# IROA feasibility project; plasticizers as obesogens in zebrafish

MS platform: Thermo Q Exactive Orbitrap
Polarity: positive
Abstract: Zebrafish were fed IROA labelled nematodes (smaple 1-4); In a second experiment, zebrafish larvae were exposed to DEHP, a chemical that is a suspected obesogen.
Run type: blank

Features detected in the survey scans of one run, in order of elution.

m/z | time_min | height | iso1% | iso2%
116.011 | 3.01 | 1.6e4 | - | -
88.076 | 3.03 | 1.3e5 | - | -
125.965 | 3.03 | 1.6e4 | - | -
103.061 | 3.08 | 1.7e4 | - | -
102.535 | 3.11 | 2.9e4 | - | -
70.514 | 3.14 | 1.8e4 | - | -
142.959 | 3.15 | 2.2e4 | - | -
70.514 | 3.21 | 2.3e4 | - | -
160.964 | 3.22 | 1.6e4 | - | -
125.965 | 3.23 | 1.8e4 | - | -
82.022 | 3.24 | 1.9e4 | - | -
103.061 | 3.28 | 1.8e4 | - | -
123.044 | 3.32 | 6.7e4 | - | -
122.924 | 3.35 | 2.9e4 | - | -
103.061 | 3.40 | 1.7e4 | - | -
182.081 | 3.40 | 1.6e4 | - | -
88.076 | 3.41 | 1.2e5 | - | -
125.003 | 3.41 | 5.3e4 | - | -
218.958 | 3.42 | 2.1e4 | - | -
125.965 | 3.42 | 1.7e4 | - | -
79.520 | 3.43 | 7.1e4 | - | -
82.022 | 3.44 | 1.7e4 | - | -
82.022 | 3.46 | 1.8e4 | - | -
102.535 | 3.50 | 2.8e4 | - | -
115.039 | 3.50 | 1.9e4 | - | -
75.044 | 3.52 | 1.6e4 | - | -
88.076 | 3.54 | 1.2e5 | - | -
89.021 | 3.56 | 2.0e4 | - | -
102.535 | 3.57 | 2.8e4 | - | -
103.061 | 3.58 | 2.0e4 | - | -
88.076 | 3.63 | 1.2e5 | - | -
82.022 | 3.65 | 2.0e4 | - | -
91.528 | 3.67 | 1.6e4 | - | -
85.028 | 3.71 | 2.9e4 | - | -
102.535 | 3.72 | 2.8e4 | - | -
117.980 | 3.72 | 1.8e4 | - | -
88.076 | 3.74 | 1.1e5 | - | -
78.997 | 3.74 | 1.7e4 | - | -
79.520 | 3.76 | 8.8e4 | - | -
104.523 | 3.76 | 2.9e4 | - | -
93.015 | 3.76 | 2.6e4 | - | -
125.965 | 3.83 | 1.9e4 | - | -
88.076 | 3.84 | 1.2e5 | - | -
102.535 | 3.84 | 2.9e4 | - | -
125.032 | 3.87 | 3.0e4 | - | -
88.076 | 3.91 | 1.2e5 | - | -
102.535 | 3.92 | 2.6e4 | - | -
102.518 | 3.93 | 4.8e4 | - | -
103.061 | 3.93 | 1.7e4 | - | -
88.076 | 3.95 | 1.2e5 | - | -
145.000 | 3.95 | 5.1e4 | - | -
117.966 | 3.96 | 1.7e4 | - | -
184.485 | 4.00 | 2.1e4 | - | -
98.955 | 4.00 | 2.7e4 | - | -
138.986 | 4.02 | 1.0e5 | - | -
125.965 | 4.02 | 1.8e4 | - | -
85.028 | 4.03 | 2.8e4 | - | -
102.535 | 4.04 | 2.7e4 | - | -
88.076 | 4.05 | 1.2e5 | - | -
102.535 | 4.08 | 2.8e4 | - | -
70.514 | 4.10 | 2.0e4 | - | -
102.535 | 4.11 | 2.9e4 | - | -
172.951 | 4.14 | 2.3e4 | - | -
228.913 | 4.20 | 2.3e4 | - | -
173.078 | 4.20 | 3.5e4 | - | -
103.061 | 4.20 | 2.1e4 | - | -
187.986 | 4.22 | 9.5e4 | - | -
102.535 | 4.24 | 3.1e4 | - | -
149.940 | 4.29 | 2.2e4 | - | -
102.535 | 4.30 | 2.7e4 | - | -
82.022 | 4.31 | 2.2e4 | - | -
97.028 | 4.33 | 6.9e4 | - | -
88.952 | 4.33 | 2.3e4 | - | -
121.072 | 4.36 | 1.1e5 | - | -
142.959 | 4.36 | 1.9e4 | 20 | -
88.525 | 4.37 | 1.0e5 | - | -
104.523 | 4.37 | 4.6e4 | - | -
93.015 | 4.37 | 4.3e4 | - | -
102.535 | 4.37 | 3.7e4 | - | -
102.021 | 4.37 | 3.3e4 | - | -
79.516 | 4.37 | 1.6e4 | - | -
146.029 | 4.39 | 5.9e4 | - | -
174.984 | 4.42 | 1.6e4 | - | -
90.977 | 4.42 | 8.4e4 | - | -
90.548 | 4.43 | 2.8e4 | - | -
93.015 | 4.45 | 1.6e4 | - | -
143.054 | 4.46 | 3.6e4 | - | -
140.486 | 4.47 | 1.6e4 | - | -
90.550 | 4.48 | 2.1e4 | - | -
167.977 | 4.50 | 1.1e5 | - | -
176.981 | 4.50 | 1.8e4 | - | -
187.964 | 4.50 | 1.8e4 | - | -
159.138 | 4.50 | 2.0e4 | - | -
125.965 | 4.50 | 1.9e4 | - | -
102.535 | 4.53 | 2.7e4 | - | -
147.989 | 4.53 | 3.8e4 | - | -
94.521 | 4.55 | 1.6e4 | - | -
85.028 | 4.57 | 2.5e4 | - | -
101.034 | 4.59 | 3.2e4 | - | -
89.025 | 4.59 | 1.8e4 | - | -
